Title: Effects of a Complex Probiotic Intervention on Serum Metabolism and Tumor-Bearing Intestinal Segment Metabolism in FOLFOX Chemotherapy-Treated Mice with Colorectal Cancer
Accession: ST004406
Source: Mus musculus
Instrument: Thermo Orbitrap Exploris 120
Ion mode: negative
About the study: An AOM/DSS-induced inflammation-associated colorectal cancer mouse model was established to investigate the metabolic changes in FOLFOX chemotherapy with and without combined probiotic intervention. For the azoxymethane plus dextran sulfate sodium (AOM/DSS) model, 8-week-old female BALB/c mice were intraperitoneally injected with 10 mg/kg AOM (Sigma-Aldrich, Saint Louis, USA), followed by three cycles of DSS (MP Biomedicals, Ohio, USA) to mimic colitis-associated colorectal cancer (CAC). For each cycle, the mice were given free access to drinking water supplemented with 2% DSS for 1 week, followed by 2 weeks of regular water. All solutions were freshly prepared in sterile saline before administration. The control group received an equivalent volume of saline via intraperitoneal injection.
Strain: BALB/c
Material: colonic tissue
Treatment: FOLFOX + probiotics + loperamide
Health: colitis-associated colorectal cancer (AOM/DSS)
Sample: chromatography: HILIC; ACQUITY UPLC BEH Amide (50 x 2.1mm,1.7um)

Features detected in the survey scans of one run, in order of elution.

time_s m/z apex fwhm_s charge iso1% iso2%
51 370.230 1.7e5 20 - - -
52 505.263 6.3e5 5 1 34 -
52 673.281 5.6e5 13 - - -
52 259.190 2.7e5 4 - - -
52 316.005 2.2e5 12 - - -
52 280.029 1.9e5 14 - - -
52 671.302 1.9e5 14 - - -
52 413.250 1.8e5 4 - - -
52 193.017 1.6e5 6 - - -
52 471.240 1.6e5 3 - - -
53 183.015 1.0e6 17 - - -
53 523.273 9.2e5 4 1 28 -
53 257.077 7.7e5 6 - - -
53 522.289 5.8e5 5 - - -
53 156.066 3.0e5 20 - - -
53 149.027 2.8e5 11 - - -
53 321.081 2.5e5 14 - - -
53 324.073 2.3e5 6 - - -
53 622.264 2.0e5 11 - - -
53 96.009 1.8e5 20 - - -
53 416.225 1.4e5 4 - - -
53 479.299 1.3e6 3 1 25 -
53 497.287 1.2e6 16 - - -
53 276.036 8.7e5 13 - - -
53 432.222 6.7e5 13 - - -
53 603.251 4.5e5 5 - - -
53 320.072 3.9e5 6 - - -
53 290.944 3.8e5 15 - - -
53 97.004 3.7e5 28 - - -
53 552.259 2.8e5 3 - - -
53 597.326 2.7e5 3 - - -
53 277.147 2.7e5 3 - - -
53 195.065 2.6e5 3 - - -
53 495.273 2.4e5 20 - - -
53 72.009 2.3e5 23 - - -
53 897.545 2.3e5 3 - - -
53 501.282 1.7e5 3 - - -
53 94.029 1.7e5 19 - - -
53 248.034 1.6e5 15 - - -
53 222.963 1.6e5 13 - - -
53 308.097 1.5e5 5 - - -
53 75.033 1.4e5 5 - - -
54 427.260 1.6e6 3 1 22 31
54 805.557 1.4e6 3 1 52 -
54 492.235 1.4e6 4 1 28 -
54 569.331 1.3e6 4 1 32 -
54 489.259 1.1e6 4 1 31 -
54 587.282 9.5e5 4 1 26 -
54 821.525 7.4e5 3 - - -
54 775.534 4.8e5 3 - - -
54 476.300 4.2e5 3 - - -
54 875.563 3.3e5 3 - - -
54 604.307 3.3e5 4 - - -
54 603.277 2.4e5 3 - - -
54 147.066 2.1e5 8 - - -
54 82.954 2.1e5 24 - - -
54 413.265 2.0e5 5 - - -
54 237.060 1.8e5 10 - - -
54 309.081 1.8e5 4 - - -
54 577.212 1.8e5 3 - - -
54 619.251 1.8e5 3 - - -
54 521.257 1.6e5 3 - - -
54 307.083 1.6e5 6 - - -
54 307.066 1.6e5 13 - - -
54 674.283 1.5e5 7 - - -
54 475.265 1.4e5 8 - - -
55 117.055 1.2e6 8 - - -
55 446.238 8.3e5 4 - - -
55 575.266 6.1e5 4 1 32 -
55 258.024 6.0e5 13 - - -
55 574.284 5.6e5 4 - - -
55 557.258 4.3e5 4 - - -
55 271.074 3.7e5 4 - - -
55 84.009 2.9e5 17 - - -
55 323.087 2.8e5 7 - - -
55 620.281 2.7e5 5 - - -
55 533.294 2.2e5 5 - - -
55 312.019 1.5e5 7 - - -
55 142.050 1.4e5 15 - - -
55 481.255 8.5e5 15 1 28 -
55 568.250 4.2e5 9 - - -
55 557.346 2.8e5 3 - - -
55 313.237 1.8e5 5 - - -
55 465.245 1.4e5 3 - - -
55 607.254 1.4e5 7 - - -
55 239.076 1.3e5 10 - - -
56 275.051 5.5e5 13 - - -
56 121.065 3.9e5 5 - - -
56 565.274 3.1e5 9 - - -
56 145.050 2.2e5 7 - - -
56 337.121 2.2e5 16 - - -
56 400.117 1.9e5 11 - - -
56 288.011 1.3e5 5 - - -
56 158.988 1.3e5 11 - - -
57 469.256 4.4e5 9 - - -
57 247.058 3.3e5 7 - - -
57 584.222 2.7e5 10 - - -
57 118.041 2.6e5 13 - - -
57 263.032 1.9e5 6 - - -
57 281.088 1.5e5 5 - - -
57 356.097 1.4e5 3 - - -
57 159.029 3.9e5 11 - - -
57 455.240 2.3e5 13 - - -
57 138.019 1.6e5 11 - - -
57 351.055 1.4e5 11 - - -
57 386.032 1.4e5 5 - - -
57 315.107 1.3e5 5 - - -
58 262.092 2.7e5 5 - - -
58 212.040 2.7e5 9 - - -
58 181.011 2.6e5 15 - - -
58 255.011 2.4e5 6 - - -
58 193.050 2.1e5 5 - - -
58 340.088 1.8e5 6 - - -
58 323.061 1.7e5 7 - - -
58 159.965 1.5e5 7 - - -
58 125.035 1.4e5 18 - - -
58 183.986 1.3e5 5 - - -
59 202.071 1.4e6 5 1 10 -
59 113.024 1.2e6 10 - - -
59 131.034 1.0e6 11 - - -
59 366.132 4.8e5 9 - - -
59 265.066 4.4e5 5 - - -
59 761.579 2.7e5 19 1 39 -
59 117.928 2.3e5 23 - - -
59 376.087 2.1e5 4 - - -
59 196.985 1.9e5 15 - - -
59 172.957 1.7e5 6 - - -
59 112.015 1.6e5 29 - - -
59 203.022 1.4e5 14 - - -
59 368.082 1.4e5 4 - - -
59 90.027 1.3e5 11 - - -
59 179.038 1.3e5 11 - - -
59 580.329 1.3e5 3 - - -
59 155.001 1.2e6 24 - - -
59 201.025 1.1e6 19 - - -
59 217.002 1.0e6 14 - - -
59 514.323 6.0e5 7 1 23 -
59 143.991 3.9e5 15 - - -
59 413.055 2.3e5 11 - - -
59 207.952 2.1e5 15 - - -
59 235.973 2.0e5 11 - - -
59 219.977 1.5e5 12 - - -
59 503.247 1.4e5 5 - - -
59 213.149 1.3e5 7 - - -
59 194.990 1.3e5 4 - - -
60 312.225 5.1e5 7 - - -
60 144.030 3.6e5 13 - - -
61 162.939 4.4e5 11 - - -
61 165.022 1.6e5 5 - - -
61 377.268 8.8e5 4 1 24 -
61 209.045 6.5e5 5 - - -
61 202.025 1.5e5 12 - - -
61 119.016 1.4e5 19 - - -
61 203.128 1.3e5 5 - - -
62 209.066 1.2e6 4 - - -
62 384.089 1.7e5 5 - - -
62 764.555 1.4e5 7 - - -
62 215.049 1.3e5 6 - - -
63 135.920 6.0e5 4 - - -
63 116.972 5.5e5 4 - - -
63 238.048 5.1e5 5 - - -
63 449.242 4.4e5 5 - - -
63 118.969 2.2e5 3 - - -
63 137.917 2.2e5 3 - - -
63 451.239 1.7e5 3 - - -
63 341.110 1.6e5 4 - - -
63 168.033 1.5e5 4 - - -
63 240.045 1.5e5 4 - - -
63 132.946 1.5e5 3 - - -
63 467.213 1.4e5 4 - - -
63 167.034 1.4e5 7 - - -
63 308.000 1.3e5 18 - - -
63 176.035 1.3e5 9 - - -
63 303.137 1.5e6 5 1 14 -
63 197.042 8.5e5 3 - - -
63 321.093 7.6e5 4 - - -
63 172.020 5.7e5 4 - - -
63 340.079 5.5e5 4 - - -
63 121.943 5.4e5 4 - - -
63 209.948 5.3e5 5 - - -
63 339.113 5.2e5 5 - - -
63 501.193 4.7e5 3 - - -
63 409.090 4.6e5 3 - - -
63 487.304 4.4e5 5 1 41 -
63 503.189 4.2e5 3 - - -
63 465.216 3.7e5 5 - - -
63 317.017 2.7e5 3 - - -
63 357.996 2.5e5 3 - - -
63 137.891 2.3e5 5 - - -
63 357.070 2.2e5 3 - - -
63 243.026 2.0e5 5 - - -
63 182.949 2.0e5 4 - - -
63 244.022 1.9e5 3 - - -
63 871.579 1.9e5 6 - - -
63 180.016 1.9e5 9 - - -
63 485.220 1.8e5 3 - - -
63 226.976 1.7e5 5 - - -
63 258.054 1.7e5 5 - - -
63 195.945 1.7e5 3 - - -
63 373.970 1.7e5 3 - - -
